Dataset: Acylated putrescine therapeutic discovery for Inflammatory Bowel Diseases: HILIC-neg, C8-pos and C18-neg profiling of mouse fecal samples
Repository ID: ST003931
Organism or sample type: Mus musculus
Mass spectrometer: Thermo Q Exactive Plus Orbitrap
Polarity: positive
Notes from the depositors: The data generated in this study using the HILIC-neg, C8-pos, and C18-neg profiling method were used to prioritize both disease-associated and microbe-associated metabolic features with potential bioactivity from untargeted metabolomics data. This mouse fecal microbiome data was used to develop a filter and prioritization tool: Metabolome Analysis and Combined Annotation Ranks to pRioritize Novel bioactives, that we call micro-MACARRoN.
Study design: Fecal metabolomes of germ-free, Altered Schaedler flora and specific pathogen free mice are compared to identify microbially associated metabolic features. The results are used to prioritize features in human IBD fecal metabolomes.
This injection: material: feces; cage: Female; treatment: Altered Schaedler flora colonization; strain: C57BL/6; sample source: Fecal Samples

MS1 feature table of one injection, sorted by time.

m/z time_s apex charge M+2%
281.211 228 2.3e5 - -
243.159 228 4.2e5 - -
225.148 228 3.7e5 - -
586.379 228 2.8e5 - -
253.180 228 5.9e5 1 -
432.239 228 3.5e5 - -
531.329 228 2.8e5 1 -
317.172 228 9.5e5 1 -
407.279 228 6.6e5 1 -
429.261 228 5.5e5 1 -
318.300 229 4.4e5 1 -
522.325 229 3.0e5 - -
316.284 229 2.7e5 - -
527.298 229 2.2e5 - -
280.188 229 1.1e6 1 -
401.277 229 9.6e5 1 -
289.179 229 6.5e5 1 -
266.172 229 6.1e5 - -
329.172 229 4.0e5 1 -
307.190 229 3.8e5 - -
389.268 229 3.2e5 - -
415.211 229 3.1e5 - -
363.300 229 9.1e5 1 -
577.356 229 3.4e5 - -
442.316 230 5.2e5 1 -
256.299 230 2.5e5 - -
482.347 230 2.3e5 - -
454.316 230 5.6e5 - -
564.321 230 3.3e5 1 -
227.162 230 3.2e5 - -
424.304 230 2.7e5 - -
616.426 230 1.3e6 1 -
660.452 230 9.9e5 1 10
231.251 230 5.7e5 - -
239.200 230 3.7e5 - -
265.178 230 2.6e5 - -
261.181 230 2.5e5 - -
551.323 230 7.0e5 1 -
511.304 230 4.3e5 - -
603.316 230 3.4e5 1 -
360.220 230 2.9e5 - -
299.162 230 2.2e5 - -
555.310 231 1.1e6 1 -
839.563 231 9.3e5 1 19
704.478 231 6.1e5 1 -
365.316 231 4.6e5 1 -
282.204 231 4.3e5 - -
347.306 231 3.7e5 - -
383.269 231 3.7e5 2 -
367.332 231 3.5e5 - -
484.363 231 4.4e5 1 -
748.504 231 3.3e5 1 -
644.359 231 9.8e5 1 10
416.337 231 6.7e5 1 -
440.337 231 4.9e5 1 -
409.256 231 4.8e5 - -
427.296 231 3.7e5 2 -
499.265 231 2.8e5 - -
449.309 231 2.2e5 2 -
272.222 232 9.2e5 1 -
405.282 232 4.6e5 2 -
290.269 232 2.8e5 - -
268.227 232 2.7e5 - -
305.279 232 2.3e5 - -
385.342 232 1.2e6 1 -
332.289 232 5.8e5 1 -
312.193 232 2.8e5 - -
444.295 233 5.5e5 1 -
550.340 233 4.9e5 1 -
407.324 233 3.5e5 - -
452.243 233 2.7e5 1 -
628.426 233 2.2e5 - -
327.078 233 1.1e6 1 -
256.263 233 3.6e5 1 -
257.230 233 2.7e5 - -
310.235 233 7.9e5 1 -
455.315 233 3.2e5 - -
644.420 233 2.5e5 - -
482.257 233 6.5e5 1 -
372.347 233 5.9e5 1 -
301.284 233 3.7e5 - -
261.221 233 2.6e5 - -
315.253 234 1.4e6 1 13
579.317 234 4.5e5 1 -
269.172 234 3.7e5 - -
346.295 234 3.4e5 - -
473.325 234 2.9e5 - -
430.292 234 6.7e5 1 -
526.247 234 6.3e5 1 -
403.293 234 5.9e5 - -
529.314 234 4.2e5 - -
425.337 234 4.1e5 1 -
225.185 234 2.2e5 - -
272.258 234 4.5e5 1 -
544.268 235 2.5e5 1 -
674.468 235 1.1e6 1 10
482.293 235 8.4e5 1 -
500.304 235 8.2e5 1 -
357.239 235 6.6e5 1 -
689.346 235 4.9e5 1 -
522.286 235 4.6e5 1 -
444.331 235 4.1e5 1 -
352.284 235 3.2e5 1 -
299.236 235 3.2e5 - -
706.372 235 2.7e5 1 -
635.397 235 2.2e5 1 -
452.870 235 1.2e6 1 75
434.882 235 9.6e5 1 24
447.914 235 7.5e5 - -
718.494 235 6.9e5 1 -
450.873 235 6.7e5 - -
449.911 235 5.5e5 - -
270.242 235 4.1e5 1 -
412.792 235 3.0e5 - -
762.520 235 2.9e5 - -
461.930 235 2.9e5 - -
463.927 235 2.6e5 - -
239.127 235 2.6e5 - -
451.908 235 2.5e5 - -
390.277 236 4.3e5 2 -
445.917 236 3.4e5 - -
338.267 236 2.7e5 - -
387.193 236 6.6e5 1 -
412.290 236 6.2e5 - -
434.303 236 6.0e5 2 -
240.232 236 4.4e5 - -
456.864 236 3.9e5 - -
409.175 236 3.9e5 1 -
399.272 236 3.7e5 - -
478.329 236 2.5e5 2 -
433.888 236 2.4e5 - -
333.204 236 2.4e5 - -
382.295 237 8.3e5 1 -
483.309 237 5.2e5 1 -
546.309 237 4.2e5 1 -
270.206 237 4.0e5 - -
313.237 237 3.8e5 1 -
575.326 237 3.0e5 1 -
431.891 237 2.6e5 - -
286.274 237 3.7e5 1 -
257.174 237 2.6e5 - -
454.372 237 2.6e5 - -
234.162 238 3.1e5 - -
587.286 238 2.8e5 1 -
468.368 238 3.7e5 1 -
235.169 238 1.2e6 1 -
415.320 238 3.1e5 1 -
404.276 238 2.3e5 2 -
453.368 239 8.2e5 - -
392.278 239 4.0e5 1 -
439.353 239 7.3e5 1 -
387.358 239 2.8e5 1 -
343.154 239 2.8e5 - -
400.305 239 2.3e5 - -
408.395 239 4.5e5 1 -
286.237 239 4.1e5 1 -
412.305 240 5.6e5 - -
295.226 240 6.3e5 1 -
330.264 240 6.0e5 1 -
946.528 240 1.2e6 1 16
242.284 240 5.3e5 1 -
525.306 240 2.3e5 1 -
335.219 240 6.5e5 1 -
397.285 240 5.7e5 2 -
327.253 240 3.3e5 - -
776.536 240 3.1e5 1 -
441.311 241 8.1e5 2 -
419.298 241 8.0e5 2 -
732.510 241 6.1e5 1 16
398.326 241 3.9e5 - -
507.350 241 3.8e5 2 -
331.188 241 3.2e5 1 -
291.195 241 2.9e5 - -
388.772 241 2.4e5 - -
221.117 241 1.3e6 1 -
410.324 241 1.2e6 1 -
463.324 241 8.5e5 2 -
388.342 241 8.5e5 1 -
367.245 241 6.2e5 1 -
485.338 241 5.4e5 2 -
458.347 241 5.0e5 1 -
364.283 241 2.8e5 - -
294.240 241 2.4e5 - -
238.144 241 7.8e5 1 -
308.220 241 2.7e5 - -
357.278 241 2.4e5 1 -
254.248 241 2.4e5 - -
228.268 241 1.1e6 1 -
288.253 241 2.2e5 - -
358.295 242 5.9e5 1 -
344.316 242 4.2e5 1 -
346.331 242 2.8e5 1 -
394.295 242 9.1e5 1 -
285.225 242 3.7e5 - -
351.253 242 1.1e6 1 -
391.245 242 9.6e5 1 -
409.342 242 4.1e5 - -
522.379 242 2.3e5 1 -
508.273 243 6.6e5 1 -
306.204 243 3.6e5 - -
271.190 243 3.0e5 - -
223.063 243 6.4e5 - -
517.350 243 5.4e5 - -
297.082 243 3.3e5 - -
433.296 243 2.5e5 - -
411.283 243 2.4e5 2 -
337.075 243 2.4e5 - -
256.227 243 9.7e5 1 -
408.308 244 1.1e6 - -
438.319 244 8.3e5 1 -
647.509 244 5.3e5 1 -
406.292 244 4.9e5 - -
450.357 244 3.6e5 1 -
373.273 244 2.8e5 - -
355.263 244 2.6e5 - -
244.227 244 2.2e5 - -
315.195 244 3.4e5 - -
702.407 244 4.0e5 1 -
507.377 244 3.6e5 - -
352.321 245 7.0e5 - -
332.279 245 3.5e5 - -
464.358 245 3.5e5 1 -
374.268 245 2.8e5 - -
251.200 245 2.8e5 - -
515.334 245 2.3e5 - -
293.210 245 7.9e5 1 -
376.305 245 7.2e5 1 -
420.332 245 6.2e5 1 -
444.367 245 3.4e5 1 -
275.200 245 2.9e5 1 -
514.333 245 2.3e5 2 -
382.279 246 7.0e5 2 -
470.834 246 5.1e5 - -
350.305 246 4.4e5 - -
343.131 246 3.9e5 - -
369.262 246 2.2e5 - -
393.261 246 1.1e6 1 -
448.319 246 9.5e5 2 -
426.306 246 8.5e5 2 -
353.268 246 7.0e5 1 -
373.766 246 6.7e5 1 -
321.149 246 4.7e5 1 -
536.371 246 4.0e5 2 -
409.312 246 2.9e5 - -
790.552 246 2.8e5 1 -
395.779 246 2.4e5 2 -
310.201 246 1.3e6 1 -
492.345 246 8.2e5 2 -
247.169 246 2.3e5 - -
514.358 247 7.7e5 2 -
404.293 247 5.1e5 - -
298.346 247 4.5e5 1 -
470.332 247 9.6e5 1 -
414.321 247 8.3e5 - -
386.326 247 7.0e5 - -
302.269 247 4.8e5 1 -
269.247 247 3.7e5 - -
222.182 247 3.6e5 - -
296.258 248 2.6e5 1 -
273.185 248 6.6e5 1 -
324.250 248 6.4e5 1 -
280.263 248 2.9e5 1 -
495.308 248 2.7e5 1 -
384.310 248 4.1e5 - -
285.242 249 1.0e6 1 -
271.226 249 3.7e5 1 -
440.303 249 3.5e5 - -
462.317 249 2.4e5 2 -
423.358 249 2.3e5 1 -
390.297 250 1.2e6 1 -
284.294 250 7.1e5 1 -
265.216 250 2.3e5 - -
320.256 251 7.9e5 1 -
267.195 251 3.7e5 - -
551.865 251 3.2e5 2 -
307.188 251 2.3e5 - -
298.274 252 7.4e5 - -
459.356 252 3.6e5 1 -
564.393 252 3.2e5 - -
367.331 252 2.8e5 1 -
477.340 252 1.1e6 2 -
455.327 252 1.0e6 1 -
402.787 252 7.3e5 - -
467.384 252 2.9e5 - -
286.209 252 2.8e5 - -
499.353 252 9.6e5 2 -
543.379 252 6.7e5 1 -
433.815 252 3.2e5 2 -
804.567 252 9.7e5 1 12
521.366 252 9.1e5 2 -
565.393 252 4.8e5 2 -
455.828 253 4.8e5 2 -
317.208 253 1.4e6 1 -
543.881 253 4.2e5 2 -
946.527 253 8.2e5 1 21
433.314 253 5.8e5 - -
403.289 253 3.2e5 2 -
241.216 253 3.2e5 - -
293.174 253 2.4e5 - -
326.268 253 2.2e5 - -
247.226 253 5.1e5 - -
275.221 254 1.3e6 1 -
422.326 254 7.9e5 1 -
291.252 254 4.6e5 1 -
313.177 254 2.4e5 1 -
273.206 254 5.9e5 1 -
510.286 254 4.5e5 1 -
308.279 254 3.2e5 - -
253.216 254 5.1e5 1 -
329.211 254 3.5e5 - -
485.289 255 4.1e5 1 -
400.280 255 2.8e5 1 -
457.304 255 2.5e5 - -
502.316 255 5.8e5 1 -
235.205 255 2.4e5 - -
393.307 255 4.5e5 1 -
371.326 256 1.3e6 1 -
460.293 256 2.2e5 - -
282.279 256 1.4e6 1 -
357.146 256 6.4e5 1 -
367.245 256 3.9e5 1 -
335.164 256 9.8e5 1 -
491.337 256 2.6e5 2 -
513.351 256 2.3e5 2 -
469.324 256 3.9e5 2 -
388.282 256 3.8e5 1 -
504.320 256 2.5e5 1 -
255.279 256 2.4e5 1 -
366.300 257 8.4e5 1 -
342.336 257 8.0e5 1 -
310.310 257 3.9e5 - -
468.388 257 3.1e5 1 -
580.886 258 2.8e5 - -
451.389 258 2.5e5 - -
437.373 258 1.2e6 1 -
287.221 258 1.1e6 - -
459.356 258 5.5e5 1 -
346.271 258 5.2e5 1 -
467.384 258 4.1e5 - -
301.216 259 2.5e5 1 -
400.305 259 2.3e5 1 -
355.284 259 1.3e6 1 -
572.400 259 8.3e5 2 -
403.232 259 4.5e5 1 -
319.224 259 1.2e6 1 -
528.374 259 1.1e6 2 -
373.294 259 6.3e5 - -
594.413 259 4.7e5 2 -
404.337 259 3.5e5 1 -
862.609 259 3.4e5 - -
602.899 259 3.1e5 2 -
431.808 259 3.1e5 2 -
483.308 259 2.9e5 1 -
425.214 259 2.6e5 - -
288.225 259 2.2e5 - -
440.321 260 1.4e6 2 -
506.361 260 1.2e6 2 -
550.387 260 1.0e6 2 -
390.321 260 9.4e5 1 -
237.221 260 9.1e5 - -
462.334 260 5.5e5 2 -
374.362 260 5.2e5 1 -
484.849 260 5.1e5 2 -
374.343 260 4.3e5 1 -
616.425 260 2.4e5 2 -
284.331 260 1.0e6 1 -
386.326 260 5.4e5 - -
309.203 260 4.0e5 - -
305.252 260 3.3e5 - -
318.264 260 2.9e5 - -
312.289 260 2.5e5 1 31
484.348 260 1.1e6 - -
334.271 260 2.4e5 - -
437.349 261 6.5e5 1 -
419.242 261 6.2e5 1 -
594.309 261 2.3e5 - -
368.259 261 4.4e5 - -
624.912 261 3.6e5 1 -
468.308 262 4.1e5 1 -
372.347 262 1.2e6 1 -
501.355 263 1.1e6 1 6
357.278 263 5.7e5 1 -
497.323 263 4.5e5 1 -
520.358 263 3.1e5 2 -
410.326 264 4.7e5 1 -
417.295 264 4.5e5 1 -
535.354 264 1.0e6 1 -
338.245 264 7.0e5 1 -
328.266 264 5.9e5 - -
299.221 264 3.7e5 - -
498.345 264 3.4e5 2 -
609.907 264 2.7e5 2 -
514.374 264 2.6e5 - -
542.371 264 2.4e5 2 -
550.319 264 2.3e5 1 -
451.389 265 3.4e5 1 -
468.368 265 3.1e5 - -
328.321 265 2.2e5 1 -
297.082 265 4.0e5 - -
389.111 265 3.5e5 1 20
